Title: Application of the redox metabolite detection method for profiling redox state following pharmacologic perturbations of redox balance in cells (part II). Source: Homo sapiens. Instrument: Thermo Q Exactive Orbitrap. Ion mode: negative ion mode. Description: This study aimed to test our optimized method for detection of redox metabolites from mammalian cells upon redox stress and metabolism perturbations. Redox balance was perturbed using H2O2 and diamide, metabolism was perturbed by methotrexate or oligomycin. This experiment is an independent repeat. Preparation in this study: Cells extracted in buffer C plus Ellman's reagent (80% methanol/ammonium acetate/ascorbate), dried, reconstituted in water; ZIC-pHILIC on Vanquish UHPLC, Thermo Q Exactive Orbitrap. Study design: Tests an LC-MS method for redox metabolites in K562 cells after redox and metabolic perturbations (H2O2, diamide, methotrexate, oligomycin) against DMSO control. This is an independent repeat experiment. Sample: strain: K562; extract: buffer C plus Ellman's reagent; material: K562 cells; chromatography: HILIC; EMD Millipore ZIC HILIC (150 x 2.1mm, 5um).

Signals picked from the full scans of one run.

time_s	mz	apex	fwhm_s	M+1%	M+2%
173	183.103	6.9e4	11	-	-
173	185.082	6.8e4	13	-	-
173	273.092	6.0e4	15	-	-
175	397.948	3.6e5	15	27	18
175	188.986	2.9e5	11	-	-
175	118.005	2.2e5	99	-	-
175	188.093	1.9e5	19	-	-
175	284.957	1.4e5	47	-	-
175	310.003	7.0e4	11	-	-
175	850.616	6.9e4	17	-	-
175	870.591	6.1e4	15	-	-
175	142.051	6.0e4	22	-	-
176	224.978	4.0e5	71	14	-
177	170.995	3.3e5	77	-	-
177	134.061	3.3e5	15	-	-
177	179.992	2.4e5	69	-	-
177	179.003	1.2e5	17	-	-
177	177.092	1.2e5	78	-	-
177	133.087	7.9e4	22	-	-
177	121.999	7.8e4	22	-	-
177	96.977	7.1e4	22	-	-
177	424.023	7.1e4	10	-	-
177	222.971	6.4e4	6	-	-
177	155.000	6.2e4	26	-	-
177	484.927	6.2e4	5	-	-
180	468.954	7.1e5	41	20	-
180	195.004	3.1e5	71	-	-
180	188.035	2.4e5	13	-	-
180	442.933	1.5e5	14	7	19
180	262.975	1.5e5	41	-	-
180	306.965	1.3e5	37	-	-
180	200.033	1.2e5	13	-	-
180	315.079	1.0e5	10	-	-
180	144.046	9.3e4	11	-	-
180	423.124	9.3e4	27	11	-
180	125.036	7.9e4	9	-	-
180	151.001	6.5e4	13	-	-
180	201.113	6.2e4	15	-	-
180	481.068	5.6e4	9	-	-
180	244.946	5.5e4	13	-	-
182	328.152	2.5e5	15	9	-
182	180.996	2.2e5	41	-	-
182	255.051	8.9e4	6	-	-
182	200.166	8.2e4	13	-	-
182	379.144	8.0e4	26	-	-
182	139.023	7.7e4	41	-	-
182	206.047	7.6e4	28	-	-
182	90.971	6.6e4	17	-	-
182	324.949	6.6e4	14	-	-
182	517.979	5.6e4	6	-	-
183	275.980	7.3e4	15	-	-
184	165.078	1.3e5	11	-	-
184	244.156	9.7e4	9	-	-
184	188.939	9.2e4	58	-	-
184	320.881	5.7e4	12	-	-
184	94.006	5.6e4	9	-	-
186	415.008	1.5e5	25	18	-
186	343.100	6.5e4	4	-	-
186	306.156	6.3e4	13	-	-
186	245.093	6.2e4	14	-	-
186	105.021	6.1e4	13	-	-
186	295.228	5.4e4	6	-	-
187	366.970	6.0e5	12	-	-
188	178.985	2.6e5	32	-	-
188	376.035	1.6e5	13	-	-
188	323.908	1.0e5	19	-	-
188	365.082	9.0e4	17	-	-
188	228.205	7.7e4	25	-	-
188	391.005	7.1e4	11	-	-
188	521.992	5.7e4	15	-	-
190	91.022	1.0e6	51	-	-
190	117.056	6.0e5	26	-	-
190	111.009	1.8e5	32	-	-
190	415.024	1.7e5	13	31	-
190	122.968	1.7e5	65	-	-
190	130.931	1.6e5	22	-	-
190	105.936	1.5e5	24	-	-
190	149.000	1.4e5	11	-	-
190	123.902	1.2e5	19	-	-
190	99.009	1.2e5	69	-	-
190	161.009	8.1e4	13	-	-
190	356.058	8.1e4	14	-	-
190	533.992	6.4e4	10	-	-
190	343.096	5.5e4	15	-	-
190	745.563	5.5e4	11	-	-
192	375.032	6.6e5	14	-	-
192	599.021	1.4e5	15	33	-
193	176.021	8.8e5	17	24	-
193	223.985	8.6e5	54	-	-
193	127.030	3.0e5	11	-	-
193	171.988	2.6e5	73	-	-
193	115.040	2.1e5	13	-	-
193	198.990	1.6e5	17	-	-
193	729.090	1.2e5	9	-	-
193	199.982	1.1e5	11	-	-
193	130.087	1.1e5	26	-	-
193	221.155	7.0e4	4	-	-
193	315.581	6.4e4	9	-	-
193	287.998	6.0e4	13	-	-
193	88.004	6.0e4	9	-	-
